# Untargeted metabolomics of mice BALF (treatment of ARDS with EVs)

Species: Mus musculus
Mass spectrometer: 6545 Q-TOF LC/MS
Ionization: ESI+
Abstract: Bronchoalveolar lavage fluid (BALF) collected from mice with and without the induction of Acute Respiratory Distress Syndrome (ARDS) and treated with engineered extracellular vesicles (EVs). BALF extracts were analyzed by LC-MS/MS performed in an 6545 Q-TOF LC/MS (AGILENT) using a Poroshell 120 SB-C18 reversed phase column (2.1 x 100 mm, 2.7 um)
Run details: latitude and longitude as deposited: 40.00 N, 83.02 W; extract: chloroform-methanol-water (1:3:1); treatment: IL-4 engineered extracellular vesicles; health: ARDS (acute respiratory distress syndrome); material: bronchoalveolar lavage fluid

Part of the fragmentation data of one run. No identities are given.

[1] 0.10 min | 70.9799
53.037 (29), 53.058 (1), 70.979 (100)

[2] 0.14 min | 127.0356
59.006 (1), 80.993 (4), 84.960 (5), 93.003 (2), 95.008 (18), 98.937 (5), 108.987 (8), 109.025 (44), 109.075 (1), 110.945 (5), 117.932 (4), 117.952 (1), 118.917 (4), 127.036 (100)

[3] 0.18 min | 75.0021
50.001 (6), 56.963 (18), 60.984 (28), 75.002 (100)

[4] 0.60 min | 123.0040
60.939 (17), 60.984 (17), 62.981 (14), 64.997 (27), 69.956 (14), 75.003 (39), 76.998 (100), 86.965 (12), 90.903 (26), 90.976 (17), 92.991 (31), 95.006 (47), 104.956 (29), 104.992 (15)

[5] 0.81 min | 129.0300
52.948 (14), 55.003 (6), 55.932 (20), 56.942 (100), 64.997 (14), 72.937 (8), 76.997 (13), 83.010 (21), 84.960 (62), 85.021 (15), 86.993 (18), 97.004 (85), 100.932 (34), 100.954 (19)

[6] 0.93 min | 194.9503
82.979 (7), 84.959 (100), 130.947 (8), 132.904 (8), 132.959 (11), 144.943 (8), 148.960 (7), 150.965 (23), 166.959 (10), 167.900 (7), 176.901 (6), 176.990 (9), 185.878 (13), 185.892 (7)

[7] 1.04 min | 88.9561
56.940 (9), 56.963 (9), 57.070 (14), 60.974 (20), 70.980 (58), 72.078 (6), 84.961 (9), 86.952 (15), 88.953 (100)

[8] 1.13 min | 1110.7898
1064.602 (64), 1064.634 (70), 1064.946 (13), 1079.588 (23), 1080.614 (79), 1083.300 (16), 1087.613 (30), 1094.633 (53), 1095.309 (64), 1095.353 (27), 1095.905 (60), 1095.959 (100), 1096.278 (52), 1110.789 (35)

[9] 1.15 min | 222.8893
62.981 (10), 96.923 (15), 164.930 (32), 164.968 (1), 165.061 (2), 222.889 (100)

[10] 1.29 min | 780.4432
80.947 (43), 254.822 (28), 256.819 (56), 312.783 (39), 370.739 (53), 374.734 (39), 428.707 (59), 430.697 (95), 432.692 (100), 486.653 (37), 488.658 (50), 490.651 (65), 548.612 (40), 566.723 (26)

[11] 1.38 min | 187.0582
128.071 (54), 129.281 (5), 187.058 (100)

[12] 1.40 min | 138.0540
78.033 (18), 80.948 (10), 81.011 (2), 92.046 (1), 94.068 (26), 94.107 (2), 138.058 (100)
